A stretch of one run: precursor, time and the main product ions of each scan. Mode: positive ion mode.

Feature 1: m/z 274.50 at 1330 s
#1 (57.070,7%)
#2 (67.054,9%)
#3 (81.070,10%)
#4 (95.086,11%)
#5 (149.023,100%)
#6 (150.027,11%)
#7 (158.154,8%)
#8 (251.199,8%)
#9 (270.280,47%)
#10 (271.284,13%)

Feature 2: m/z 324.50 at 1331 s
#1 (185.117,42%)
#2 (241.179,35%)
#3 (265.252,25%)
#4 (270.279,20%)
#5 (281.249,30%)
#6 (297.278,32%)
#7 (312.363,100%)
#8 (313.277,29%)
#9 (313.366,25%)
#10 (315.253,32%)

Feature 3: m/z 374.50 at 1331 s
#1 (129.058,24%)
#2 (149.023,100%)
#3 (151.097,26%)
#4 (319.287,29%)
#5 (339.287,32%)
#6 (343.264,30%)
#7 (354.340,29%)
#8 (357.290,33%)
#9 (363.304,34%)
#10 (372.344,66%)

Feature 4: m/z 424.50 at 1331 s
#1 (171.137,100%)
#2 (387.326,35%)
#3 (389.342,25%)
#4 (401.337,27%)
#5 (403.356,92%)
#6 (404.359,33%)
#7 (405.352,48%)
#8 (411.325,57%)
#9 (413.340,43%)
#10 (417.334,31%)

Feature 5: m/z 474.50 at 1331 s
#1 (223.169,94%)
#2 (403.356,100%)
#3 (413.340,46%)
#4 (421.364,41%)
#5 (429.337,44%)
#6 (431.350,67%)
#7 (447.348,87%)
#8 (457.359,43%)
#9 (465.366,51%)
#10 (469.328,47%)

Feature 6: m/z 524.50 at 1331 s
#1 (465.370,29%)
#2 (485.396,27%)
#3 (501.390,100%)
#4 (502.395,42%)
#5 (503.403,65%)
#6 (504.409,31%)
#7 (517.382,33%)
#8 (519.401,33%)
#9 (521.416,73%)
#10 (522.421,39%)

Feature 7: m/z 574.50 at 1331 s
#1 (279.231,18%)
#2 (521.420,27%)
#3 (550.626,28%)
#4 (553.385,33%)
#5 (557.359,53%)
#6 (558.364,22%)
#7 (559.379,44%)
#8 (561.407,100%)
#9 (562.412,38%)
#10 (563.420,22%)

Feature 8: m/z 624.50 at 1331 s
#1 (575.465,55%)
#2 (601.388,49%)
#3 (603.401,70%)
#4 (605.420,86%)
#5 (607.445,60%)
#6 (609.455,56%)
#7 (611.441,56%)
#8 (613.438,85%)
#9 (615.453,100%)
#10 (617.457,68%)

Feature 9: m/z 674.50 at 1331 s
#1 (184.074,45%)
#2 (650.455,45%)
#3 (651.459,90%)
#4 (652.465,39%)
#5 (653.438,35%)
#6 (661.405,56%)
#7 (663.451,100%)
#8 (664.458,50%)
#9 (665.448,45%)
#10 (669.402,34%)

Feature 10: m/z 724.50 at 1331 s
#1 (184.073,79%)
#2 (701.416,24%)
#3 (701.560,100%)
#4 (702.560,51%)
#5 (703.554,24%)
#6 (707.491,17%)
#7 (713.500,16%)
#8 (715.468,17%)
#9 (718.471,14%)
#10 (721.513,17%)

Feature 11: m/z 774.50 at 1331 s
#1 (753.518,46%)
#2 (755.499,39%)
#3 (757.528,37%)
#4 (759.489,86%)
#5 (760.572,67%)
#6 (761.570,100%)
#7 (763.567,37%)
#8 (765.525,36%)
#9 (771.526,37%)
#10 (772.537,36%)

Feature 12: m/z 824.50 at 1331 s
#1 (575.502,92%)
#2 (801.576,74%)
#3 (803.503,93%)
#4 (804.560,77%)
#5 (805.539,49%)
#6 (811.535,68%)
#7 (814.579,46%)
#8 (815.553,100%)
#9 (816.564,54%)
#10 (817.564,93%)

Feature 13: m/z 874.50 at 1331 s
#1 (575.505,100%)
#2 (576.508,44%)
#3 (599.503,70%)
#4 (601.520,48%)
#5 (851.554,86%)
#6 (852.557,55%)
#7 (853.557,94%)
#8 (855.574,64%)
#9 (857.513,57%)
#10 (874.495,97%)

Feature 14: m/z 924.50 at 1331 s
#1 (625.518,36%)
#2 (901.511,76%)
#3 (907.548,32%)
#4 (909.576,47%)
#5 (911.448,100%)
#6 (912.455,49%)
#7 (913.464,40%)
#8 (914.644,38%)
#9 (919.499,47%)
#10 (921.489,32%)

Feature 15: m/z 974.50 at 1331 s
#1 (507.282,100%)
#2 (523.255,94%)
#3 (525.277,37%)
#4 (545.238,41%)
#5 (953.622,36%)
#6 (955.624,42%)
#7 (958.641,38%)
#8 (961.465,59%)
#9 (963.473,50%)
#10 (971.618,38%)

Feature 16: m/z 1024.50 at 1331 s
#1 (521.416,47%)
#2 (539.429,58%)
#3 (541.378,46%)
#4 (557.372,48%)
#5 (561.412,100%)
#6 (577.387,86%)
#7 (578.389,52%)
#8 (579.345,44%)
#9 (1008.680,44%)
#10 (1022.706,45%)

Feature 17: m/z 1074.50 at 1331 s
#1 (521.417,82%)
#2 (543.222,54%)
#3 (557.352,56%)
#4 (559.398,76%)
#5 (561.409,73%)
#6 (577.385,74%)
#7 (615.343,56%)
#8 (637.310,47%)
#9 (1066.681,69%)
#10 (1067.669,100%)

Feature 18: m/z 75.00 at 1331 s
#1 (53.001,14%)
#2 (53.038,10%)
#3 (59.048,100%)
#4 (60.044,26%)
#5 (61.027,21%)
#6 (62.031,6%)
#7 (65.035,6%)
#8 (67.055,9%)
#9 (69.043,23%)
#10 (70.063,8%)

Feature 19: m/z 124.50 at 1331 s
#1 (59.050,100%)
#2 (65.039,65%)
#3 (73.065,52%)
#4 (77.037,42%)
#5 (93.057,40%)
#6 (106.066,31%)
#7 (108.080,47%)
#8 (118.085,46%)
#9 (121.030,33%)
#10 (122.096,47%)

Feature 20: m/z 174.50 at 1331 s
#1 (57.069,11%)
#2 (73.064,10%)
#3 (91.053,10%)
#4 (93.062,12%)
#5 (102.090,14%)
#6 (107.078,11%)
#7 (135.108,15%)
#8 (149.023,36%)
#9 (158.097,17%)
#10 (158.154,100%)

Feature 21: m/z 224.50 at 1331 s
#1 (79.054,38%)
#2 (91.054,32%)
#3 (93.070,66%)
#4 (95.085,31%)
#5 (107.085,42%)
#6 (121.100,31%)
#7 (135.079,35%)
#8 (149.022,50%)
#9 (163.147,64%)
#10 (205.157,100%)

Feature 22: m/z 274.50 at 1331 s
#1 (67.053,8%)
#2 (81.068,11%)
#3 (95.083,9%)
#4 (149.022,100%)
#5 (150.026,10%)
#6 (158.154,8%)
#7 (205.084,7%)
#8 (251.198,7%)
#9 (270.277,43%)
#10 (271.279,11%)

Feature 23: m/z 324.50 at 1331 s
#1 (139.111,23%)
#2 (185.117,62%)
#3 (241.179,30%)
#4 (279.232,36%)
#5 (297.279,47%)
#6 (304.300,22%)
#7 (312.362,100%)
#8 (313.367,23%)
#9 (315.251,26%)
#10 (319.285,24%)

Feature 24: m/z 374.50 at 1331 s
#1 (106.086,26%)
#2 (149.024,100%)
#3 (151.097,28%)
#4 (339.284,29%)
#5 (354.333,39%)
#6 (357.297,41%)
#7 (363.315,36%)
#8 (365.292,26%)
#9 (369.333,43%)
#10 (372.346,82%)

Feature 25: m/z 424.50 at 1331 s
#1 (171.137,100%)
#2 (387.326,31%)
#3 (401.336,23%)
#4 (403.357,69%)
#5 (405.356,40%)
#6 (411.325,36%)
#7 (413.336,29%)
#8 (417.333,24%)
#9 (419.322,24%)
#10 (420.331,25%)

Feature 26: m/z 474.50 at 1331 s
#1 (223.168,91%)
#2 (279.231,40%)
#3 (403.357,100%)
#4 (413.341,39%)
#5 (421.367,43%)
#6 (431.352,67%)
#7 (447.348,77%)
#8 (449.362,39%)
#9 (465.366,42%)
#10 (469.329,48%)

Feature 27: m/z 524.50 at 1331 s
#1 (465.371,31%)
#2 (485.396,27%)
#3 (501.391,100%)
#4 (502.395,42%)
#5 (503.405,66%)
#6 (504.410,30%)
#7 (517.382,29%)
#8 (519.401,34%)
#9 (521.416,67%)
#10 (522.420,38%)

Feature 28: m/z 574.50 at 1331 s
#1 (279.230,21%)
#2 (521.418,28%)
#3 (550.627,29%)
#4 (553.384,34%)
#5 (555.349,20%)
#6 (557.360,61%)
#7 (558.364,25%)
#8 (559.375,42%)
#9 (561.408,100%)
#10 (562.414,42%)

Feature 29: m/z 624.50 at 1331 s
#1 (575.467,44%)
#2 (603.405,69%)
#3 (605.421,93%)
#4 (606.431,44%)
#5 (607.445,61%)
#6 (609.461,53%)
#7 (611.455,49%)
#8 (613.442,87%)
#9 (615.451,100%)
#10 (617.459,66%)

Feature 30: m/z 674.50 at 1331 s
#1 (184.074,44%)
#2 (650.454,42%)
#3 (651.461,77%)
#4 (652.460,39%)
#5 (653.432,36%)
#6 (659.424,36%)
#7 (661.400,61%)
#8 (663.449,100%)
#9 (664.462,53%)
#10 (665.446,45%)

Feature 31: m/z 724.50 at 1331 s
#1 (184.071,80%)
#2 (701.412,19%)
#3 (701.557,100%)
#4 (702.561,50%)
#5 (703.559,22%)
#6 (713.472,28%)
#7 (715.474,18%)
#8 (718.466,16%)
#9 (719.517,28%)
#10 (721.488,20%)

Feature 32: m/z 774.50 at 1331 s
#1 (751.500,43%)
#2 (755.539,43%)
#3 (757.514,41%)
#4 (758.538,54%)
#5 (759.473,73%)
#6 (760.563,80%)
#7 (761.566,100%)
#8 (762.561,52%)
#9 (763.554,42%)
#10 (766.538,43%)

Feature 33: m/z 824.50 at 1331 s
#1 (575.500,83%)
#2 (801.559,77%)
#3 (803.506,100%)
#4 (804.596,52%)
#5 (806.572,43%)
#6 (811.538,59%)
#7 (813.560,58%)
#8 (814.565,54%)
#9 (815.575,63%)
#10 (817.567,80%)

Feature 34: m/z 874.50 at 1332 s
#1 (575.505,100%)
#2 (576.505,61%)
#3 (599.507,79%)
#4 (601.517,57%)
#5 (851.549,64%)
#6 (853.554,66%)
#7 (854.561,57%)
#8 (855.572,53%)
#9 (857.527,69%)
#10 (874.494,87%)

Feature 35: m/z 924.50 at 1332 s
#1 (625.521,56%)
#2 (627.529,49%)
#3 (900.539,45%)
#4 (901.508,61%)
#5 (909.579,55%)
#6 (910.583,66%)
#7 (911.444,100%)
#8 (912.454,70%)
#9 (915.629,48%)
#10 (921.553,51%)

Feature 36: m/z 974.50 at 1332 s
#1 (507.275,100%)
#2 (523.254,92%)
#3 (525.276,64%)
#4 (543.275,39%)
#5 (545.230,59%)
#6 (953.617,49%)
#7 (956.590,40%)
#8 (959.630,49%)
#9 (969.611,41%)
#10 (970.598,53%)

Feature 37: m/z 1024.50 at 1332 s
#1 (519.411,43%)
#2 (521.423,77%)
#3 (541.389,48%)
#4 (557.365,78%)
#5 (559.384,48%)
#6 (561.417,85%)
#7 (562.421,40%)
#8 (577.384,100%)
#9 (579.369,57%)
#10 (599.368,39%)

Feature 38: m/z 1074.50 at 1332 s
#1 (521.416,74%)
#2 (539.435,59%)
#3 (557.366,63%)
#4 (561.405,67%)
#5 (577.383,100%)
#6 (615.344,73%)
#7 (1053.673,57%)
#8 (1060.690,59%)
#9 (1061.617,52%)
#10 (1067.666,65%)

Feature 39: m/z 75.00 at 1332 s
#1 (53.002,15%)
#2 (53.038,10%)
#3 (58.029,5%)
#4 (58.867,5%)
#5 (59.049,100%)
#6 (60.045,14%)
#7 (60.079,10%)
#8 (61.028,8%)
#9 (69.043,15%)
#10 (70.065,6%)

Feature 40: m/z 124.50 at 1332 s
#1 (59.049,100%)
#2 (65.038,85%)
#3 (73.064,66%)
#4 (77.037,38%)
#5 (91.053,36%)
#6 (93.056,35%)
#7 (108.080,28%)
#8 (118.085,60%)
#9 (121.027,40%)
#10 (122.097,50%)

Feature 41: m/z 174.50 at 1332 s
#1 (73.065,13%)
#2 (91.055,11%)
#3 (93.065,14%)
#4 (102.092,15%)
#5 (107.082,11%)
#6 (135.105,16%)
#7 (149.023,27%)
#8 (158.154,100%)
#9 (159.156,11%)
#10 (163.134,13%)

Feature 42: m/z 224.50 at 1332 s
#1 (67.053,31%)
#2 (79.053,33%)
#3 (93.069,64%)
#4 (107.085,34%)
#5 (121.100,36%)
#6 (135.079,33%)
#7 (149.023,52%)
#8 (149.095,36%)
#9 (163.148,81%)
#10 (205.158,100%)

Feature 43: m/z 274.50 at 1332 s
#1 (57.068,7%)
#2 (67.053,10%)
#3 (81.069,11%)
#4 (95.084,10%)
#5 (149.022,100%)
#6 (150.025,10%)
#7 (158.152,7%)
#8 (251.199,8%)
#9 (270.277,42%)
#10 (271.281,11%)

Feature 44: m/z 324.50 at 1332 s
#1 (121.102,23%)
#2 (139.111,20%)
#3 (185.116,50%)
#4 (241.179,39%)
#5 (281.247,20%)
#6 (297.275,32%)
#7 (304.301,20%)
#8 (307.260,21%)
#9 (312.363,100%)
#10 (315.252,35%)

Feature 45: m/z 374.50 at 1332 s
#1 (149.021,100%)
#2 (151.097,29%)
#3 (265.250,34%)
#4 (339.289,46%)
#5 (340.353,34%)
#6 (343.257,29%)
#7 (354.334,27%)
#8 (357.287,53%)
#9 (363.309,45%)
#10 (372.343,66%)

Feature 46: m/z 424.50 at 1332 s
#1 (171.137,86%)
#2 (387.323,40%)
#3 (389.341,35%)
#4 (401.340,33%)
#5 (403.356,100%)
#6 (404.360,41%)
#7 (405.360,57%)
#8 (411.325,58%)
#9 (413.340,50%)
#10 (417.337,38%)

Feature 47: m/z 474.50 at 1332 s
#1 (223.169,100%)
#2 (403.357,98%)
#3 (404.360,36%)
#4 (421.368,46%)
#5 (429.338,37%)
#6 (431.353,59%)
#7 (447.348,81%)
#8 (457.360,36%)
#9 (465.369,45%)
#10 (469.330,53%)

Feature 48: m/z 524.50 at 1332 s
#1 (465.370,30%)
#2 (485.395,31%)
#3 (501.390,100%)
#4 (502.394,52%)
#5 (503.404,73%)
#6 (504.410,36%)
#7 (517.383,35%)
#8 (519.401,39%)
#9 (521.415,80%)
#10 (522.421,45%)

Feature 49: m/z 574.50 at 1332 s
#1 (279.230,25%)
#2 (503.410,19%)
#3 (521.418,47%)
#4 (550.628,27%)
#5 (553.388,32%)
#6 (557.359,56%)
#7 (558.361,28%)
#8 (559.377,44%)
#9 (561.410,100%)
#10 (562.414,36%)

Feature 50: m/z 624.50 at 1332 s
#1 (575.466,58%)
#2 (603.403,60%)
#3 (605.419,96%)
#4 (607.445,60%)
#5 (609.461,54%)
#6 (611.445,52%)
#7 (613.439,73%)
#8 (614.446,51%)
#9 (615.454,100%)
#10 (617.456,62%)

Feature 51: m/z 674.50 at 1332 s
#1 (184.072,35%)
#2 (650.451,35%)
#3 (651.462,59%)
#4 (652.454,30%)
#5 (653.440,28%)
#6 (659.412,28%)
#7 (661.398,54%)
#8 (663.450,100%)
#9 (664.453,50%)
#10 (665.443,33%)

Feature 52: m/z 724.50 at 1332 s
#1 (184.073,88%)
#2 (701.560,100%)
#3 (702.565,53%)
#4 (703.557,24%)
#5 (713.467,17%)
#6 (715.441,21%)
#7 (716.552,23%)
#8 (717.489,26%)
#9 (719.495,21%)
#10 (721.489,22%)

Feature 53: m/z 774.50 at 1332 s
#1 (753.553,56%)
#2 (757.519,48%)
#3 (758.550,45%)
#4 (759.494,100%)
#5 (760.571,69%)
#6 (761.581,71%)
#7 (763.556,46%)
#8 (767.521,40%)
#9 (770.505,65%)
#10 (771.505,51%)

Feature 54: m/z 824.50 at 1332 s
#1 (575.502,75%)
#2 (801.585,53%)
#3 (803.492,49%)
#4 (805.578,59%)
#5 (811.538,49%)
#6 (813.556,64%)
#7 (814.585,54%)
#8 (815.564,100%)
#9 (816.554,49%)
#10 (817.583,75%)

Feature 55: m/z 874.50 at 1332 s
#1 (575.504,48%)
#2 (599.506,37%)
#3 (851.554,100%)
#4 (852.550,54%)
#5 (853.552,74%)
#6 (855.564,70%)
#7 (857.525,91%)
#8 (858.539,41%)
#9 (859.540,49%)
#10 (874.503,100%)

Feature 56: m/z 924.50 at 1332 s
#1 (625.518,44%)
#2 (901.527,88%)
#3 (902.533,87%)
#4 (903.559,47%)
#5 (907.543,57%)
#6 (911.446,100%)
#7 (912.441,73%)
#8 (913.459,58%)
#9 (921.494,55%)
#10 (924.488,49%)

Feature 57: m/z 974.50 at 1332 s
#1 (507.280,89%)
#2 (523.259,100%)
#3 (525.261,54%)
#4 (954.617,47%)
#5 (955.645,43%)
#6 (957.613,52%)
#7 (961.450,48%)
#8 (963.633,43%)
#9 (964.614,42%)
#10 (970.589,45%)

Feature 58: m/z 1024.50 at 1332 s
#1 (556.455,55%)
#2 (557.372,71%)
#3 (559.385,65%)
#4 (561.411,87%)
#5 (577.388,100%)
#6 (579.356,68%)
#7 (1006.680,68%)
#8 (1008.654,54%)
#9 (1011.599,80%)
#10 (1019.671,55%)

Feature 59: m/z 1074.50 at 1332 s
#1 (561.417,74%)
#2 (562.427,74%)
#3 (577.391,93%)
#4 (615.338,86%)
#5 (616.347,83%)
#6 (1055.623,92%)
#7 (1062.644,77%)
#8 (1065.670,100%)
#9 (1067.633,100%)
#10 (1069.329,67%)

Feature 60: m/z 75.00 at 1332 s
#1 (51.024,6%)
#2 (53.002,20%)
#3 (53.038,11%)
#4 (55.055,6%)
#5 (59.049,100%)
#6 (60.044,30%)
#7 (61.033,14%)
#8 (65.038,10%)
#9 (69.043,19%)
#10 (70.064,10%)

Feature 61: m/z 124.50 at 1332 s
#1 (59.049,100%)
#2 (65.038,63%)
#3 (73.064,59%)
#4 (77.038,43%)
#5 (91.053,36%)
#6 (93.054,44%)
#7 (107.068,48%)
#8 (108.080,62%)
#9 (118.085,51%)
#10 (122.095,51%)

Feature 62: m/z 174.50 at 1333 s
#1 (57.070,11%)
#2 (73.064,13%)
#3 (93.062,12%)
#4 (102.091,15%)
#5 (117.056,11%)
#6 (135.111,12%)
#7 (149.024,24%)
#8 (158.099,11%)
#9 (158.154,100%)
#10 (159.158,14%)

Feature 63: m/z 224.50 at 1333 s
#1 (67.053,25%)
#2 (79.053,27%)
#3 (91.053,25%)
#4 (93.068,62%)
#5 (107.084,32%)
#6 (121.100,33%)
#7 (149.022,43%)
#8 (149.095,28%)
#9 (163.148,63%)
#10 (205.157,100%)

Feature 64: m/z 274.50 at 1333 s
#1 (57.070,6%)
#2 (67.054,8%)
#3 (81.070,8%)
#4 (95.085,8%)
#5 (149.023,100%)
#6 (150.026,12%)
#7 (158.153,8%)
#8 (205.088,7%)
#9 (270.282,38%)
#10 (271.286,9%)

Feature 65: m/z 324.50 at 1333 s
#1 (121.101,27%)
#2 (139.111,27%)
#3 (147.080,31%)
#4 (185.116,60%)
#5 (241.179,48%)
#6 (281.247,35%)
#7 (297.277,47%)
#8 (312.363,100%)
#9 (313.364,52%)
#10 (315.253,48%)

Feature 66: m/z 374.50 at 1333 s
#1 (95.087,24%)
#2 (106.087,32%)
#3 (149.024,100%)
#4 (319.290,29%)
#5 (343.269,26%)
#6 (354.336,30%)
#7 (357.282,25%)
#8 (359.281,29%)
#9 (363.314,23%)
#10 (372.347,68%)

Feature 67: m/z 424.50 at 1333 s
#1 (171.137,70%)
#2 (387.324,38%)
#3 (401.337,28%)
#4 (403.356,100%)
#5 (404.360,30%)
#6 (405.362,53%)
#7 (411.325,62%)
#8 (413.339,48%)
#9 (417.334,33%)
#10 (419.324,34%)

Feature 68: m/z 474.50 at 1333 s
#1 (223.169,100%)
#2 (403.356,99%)
#3 (404.361,38%)
#4 (413.340,38%)
#5 (421.366,47%)
#6 (431.352,67%)
#7 (433.366,36%)
#8 (447.346,86%)
#9 (465.372,42%)
#10 (469.329,52%)

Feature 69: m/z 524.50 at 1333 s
#1 (465.371,32%)
#2 (485.396,29%)
#3 (501.390,100%)
#4 (502.395,46%)
#5 (503.405,73%)
#6 (504.409,36%)
#7 (517.384,34%)
#8 (519.401,40%)
#9 (521.416,77%)
#10 (522.420,44%)

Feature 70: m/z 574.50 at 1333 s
#1 (279.233,23%)
#2 (521.419,39%)
#3 (550.628,24%)
#4 (553.386,31%)
#5 (557.362,54%)
#6 (558.366,25%)
#7 (559.379,40%)
#8 (561.410,100%)
#9 (562.414,40%)
#10 (563.427,19%)

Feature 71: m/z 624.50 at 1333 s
#1 (575.466,70%)
#2 (591.459,49%)
#3 (603.404,61%)
#4 (605.420,89%)
#5 (607.444,56%)
#6 (609.460,57%)
#7 (611.442,54%)
#8 (613.441,87%)
#9 (615.452,100%)
#10 (617.459,57%)

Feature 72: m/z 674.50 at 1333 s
#1 (184.074,38%)
#2 (607.394,32%)
#3 (650.446,48%)
#4 (651.458,77%)
#5 (652.462,39%)
#6 (653.441,32%)
#7 (661.391,54%)
#8 (663.450,100%)
#9 (664.456,60%)
#10 (665.456,39%)

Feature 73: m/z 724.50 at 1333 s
#1 (184.074,90%)
#2 (701.404,24%)
#3 (701.561,100%)
#4 (702.560,61%)
#5 (703.569,25%)
#6 (705.467,18%)
#7 (716.542,24%)
#8 (718.478,18%)
#9 (719.486,17%)
#10 (721.501,24%)

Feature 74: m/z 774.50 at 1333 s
#1 (753.521,41%)
#2 (757.520,52%)
#3 (758.226,35%)
#4 (758.547,34%)
#5 (759.230,38%)
#6 (759.475,41%)
#7 (760.472,38%)
#8 (760.579,61%)
#9 (761.571,100%)
#10 (765.540,37%)

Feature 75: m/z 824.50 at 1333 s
#1 (575.501,64%)
#2 (801.561,68%)
#3 (802.570,40%)
#4 (803.509,65%)
#5 (814.549,45%)
#6 (815.551,100%)
#7 (816.584,37%)
#8 (817.559,39%)
#9 (818.554,41%)
#10 (819.549,53%)

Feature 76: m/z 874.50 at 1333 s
#1 (575.500,100%)
#2 (576.502,44%)
#3 (599.501,50%)
#4 (601.510,41%)
#5 (851.539,50%)
#6 (852.541,34%)
#7 (853.550,39%)
#8 (855.571,40%)
#9 (857.509,46%)
#10 (874.495,48%)

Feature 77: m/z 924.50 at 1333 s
#1 (469.331,26%)
#2 (900.513,28%)
#3 (901.517,43%)
#4 (903.544,42%)
#5 (911.451,100%)
#6 (912.461,43%)
#7 (913.445,36%)
#8 (914.623,32%)
#9 (919.478,30%)
#10 (924.504,40%)

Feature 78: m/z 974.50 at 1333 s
#1 (507.285,82%)
#2 (523.260,100%)
#3 (524.260,29%)
#4 (525.268,38%)
#5 (545.241,33%)
#6 (954.625,44%)
#7 (955.621,38%)
#8 (961.441,41%)
#9 (963.486,36%)
#10 (971.619,34%)

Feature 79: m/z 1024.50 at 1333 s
#1 (521.421,82%)
#2 (557.354,71%)
#3 (561.412,100%)
#4 (577.395,74%)
#5 (579.341,64%)
#6 (581.357,76%)
#7 (1006.631,90%)
#8 (1007.663,62%)
#9 (1011.614,78%)
#10 (1022.623,94%)

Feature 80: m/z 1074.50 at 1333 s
#1 (521.417,51%)
#2 (557.364,52%)
#3 (561.409,100%)
#4 (577.382,88%)
#5 (613.330,52%)
#6 (615.345,55%)
#7 (1057.654,49%)
#8 (1067.658,66%)
#9 (1068.664,68%)
#10 (1072.646,46%)

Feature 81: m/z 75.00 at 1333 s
#1 (53.002,13%)
#2 (53.039,11%)
#3 (59.050,100%)
#4 (60.046,30%)
#5 (61.029,14%)
#6 (69.044,20%)
#7 (70.065,10%)
#8 (71.063,6%)
#9 (72.047,4%)
#10 (72.082,5%)

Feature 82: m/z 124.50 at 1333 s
#1 (59.050,100%)
#2 (65.038,39%)
#3 (73.066,61%)
#4 (77.037,31%)
#5 (93.059,30%)
#6 (107.072,35%)
#7 (108.082,36%)
#8 (109.011,30%)
#9 (121.032,30%)
#10 (122.096,57%)

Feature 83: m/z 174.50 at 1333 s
#1 (57.069,12%)
#2 (73.064,17%)
#3 (93.061,11%)
#4 (102.089,13%)
#5 (135.101,18%)
#6 (149.021,31%)
#7 (158.095,12%)
#8 (158.152,100%)
#9 (159.157,13%)
#10 (170.096,11%)

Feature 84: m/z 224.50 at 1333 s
#1 (91.055,28%)
#2 (93.071,59%)
#3 (107.086,31%)
#4 (121.101,34%)
#5 (135.080,28%)
#6 (149.023,52%)
#7 (149.095,33%)
#8 (163.148,70%)
#9 (205.160,100%)
#10 (206.160,30%)

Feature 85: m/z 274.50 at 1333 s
#1 (67.054,11%)
#2 (81.069,12%)
#3 (95.085,10%)
#4 (149.023,100%)
#5 (150.026,13%)
#6 (158.154,7%)
#7 (205.086,7%)
#8 (251.199,7%)
#9 (270.279,40%)
#10 (271.283,11%)

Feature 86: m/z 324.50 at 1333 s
#1 (69.069,29%)
#2 (95.084,33%)
#3 (185.117,68%)
#4 (241.178,51%)
#5 (281.247,32%)
#6 (297.261,37%)
#7 (307.258,29%)
#8 (312.361,100%)
#9 (313.271,28%)
#10 (315.249,37%)

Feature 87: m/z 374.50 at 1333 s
#1 (149.022,100%)
#2 (247.240,26%)
#3 (265.252,52%)
#4 (339.288,58%)
#5 (343.262,26%)
#6 (355.071,26%)
#7 (357.294,68%)
#8 (361.271,40%)
#9 (363.308,44%)
#10 (372.347,66%)

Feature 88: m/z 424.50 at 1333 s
#1 (171.137,76%)
#2 (387.326,45%)
#3 (401.338,32%)
#4 (403.356,100%)
#5 (404.357,34%)
#6 (405.366,80%)
#7 (411.326,63%)
#8 (413.341,43%)
#9 (417.336,36%)
#10 (419.335,37%)

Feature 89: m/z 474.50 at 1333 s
#1 (223.168,100%)
#2 (403.356,87%)
#3 (421.365,44%)
#4 (431.352,62%)
#5 (433.366,39%)
#6 (447.346,86%)
#7 (448.351,41%)
#8 (449.360,37%)
#9 (465.368,42%)
#10 (469.327,58%)

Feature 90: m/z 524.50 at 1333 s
#1 (465.373,28%)
#2 (485.398,31%)
#3 (501.392,100%)
#4 (502.397,45%)
#5 (503.406,79%)
#6 (504.411,35%)
#7 (517.387,32%)
#8 (519.402,35%)
#9 (521.417,82%)
#10 (522.422,48%)

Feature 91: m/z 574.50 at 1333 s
#1 (279.231,23%)
#2 (521.418,36%)
#3 (550.628,25%)
#4 (553.386,30%)
#5 (557.359,53%)
#6 (558.365,25%)
#7 (559.377,39%)
#8 (561.408,100%)
#9 (562.414,40%)
#10 (563.420,19%)

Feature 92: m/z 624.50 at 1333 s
#1 (279.232,50%)
#2 (575.465,57%)
#3 (591.461,51%)
#4 (603.408,59%)
#5 (605.422,83%)
#6 (607.446,68%)
#7 (609.457,49%)
#8 (613.440,90%)
#9 (615.452,100%)
#10 (617.462,54%)

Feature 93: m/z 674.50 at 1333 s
#1 (184.074,40%)
#2 (607.390,28%)
#3 (650.449,38%)
#4 (651.457,71%)
#5 (652.466,31%)
#6 (659.413,25%)
#7 (661.401,54%)
#8 (663.451,100%)
#9 (664.453,48%)
#10 (665.444,41%)

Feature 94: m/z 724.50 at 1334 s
#1 (184.074,75%)
#2 (701.410,32%)
#3 (701.559,100%)
#4 (702.559,54%)
#5 (703.551,32%)
#6 (705.473,21%)
#7 (713.472,21%)
#8 (715.445,27%)
#9 (716.546,26%)
#10 (721.485,22%)

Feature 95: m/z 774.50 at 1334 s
#1 (751.512,49%)
#2 (753.505,44%)
#3 (754.538,39%)
#4 (757.534,66%)
#5 (759.477,95%)
#6 (760.572,74%)
#7 (761.572,100%)
#8 (762.573,42%)
#9 (763.550,54%)
#10 (765.516,41%)

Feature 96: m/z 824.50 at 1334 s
#1 (575.495,67%)
#2 (801.579,92%)
#3 (803.492,78%)
#4 (812.544,44%)
#5 (814.563,60%)
#6 (815.569,72%)
#7 (816.558,56%)
#8 (817.565,100%)
#9 (818.547,57%)
#10 (821.532,52%)

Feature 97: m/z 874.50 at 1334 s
#1 (575.502,83%)
#2 (599.504,59%)
#3 (851.548,80%)
#4 (852.557,57%)
#5 (853.558,77%)
#6 (854.550,52%)
#7 (855.569,74%)
#8 (857.509,98%)
#9 (859.541,58%)
#10 (874.491,100%)

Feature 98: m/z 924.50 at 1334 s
#1 (901.529,52%)
#2 (902.520,41%)
#3 (907.526,37%)
#4 (909.557,28%)
#5 (911.455,100%)
#6 (912.457,50%)
#7 (913.455,33%)
#8 (915.563,31%)
#9 (921.501,28%)
#10 (924.513,33%)

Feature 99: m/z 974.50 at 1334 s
#1 (507.290,69%)
#2 (523.258,100%)
#3 (525.282,47%)
#4 (953.529,38%)
#5 (954.627,37%)
#6 (960.654,36%)
#7 (962.478,40%)
#8 (963.674,37%)
#9 (969.597,37%)
#10 (972.630,36%)

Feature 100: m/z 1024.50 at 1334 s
#1 (505.330,60%)
#2 (541.391,67%)
#3 (561.408,92%)
#4 (577.380,84%)
#5 (578.396,79%)
#6 (579.354,100%)
#7 (597.321,56%)
#8 (599.370,100%)
#9 (1015.538,69%)
#10 (1017.662,62%)

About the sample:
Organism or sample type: Homo sapiens
MS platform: TripleTOF 5600+
Method: SWATH positive mode
Clinical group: NASH with hepatocellular carcinoma
Material: serum
Dataset: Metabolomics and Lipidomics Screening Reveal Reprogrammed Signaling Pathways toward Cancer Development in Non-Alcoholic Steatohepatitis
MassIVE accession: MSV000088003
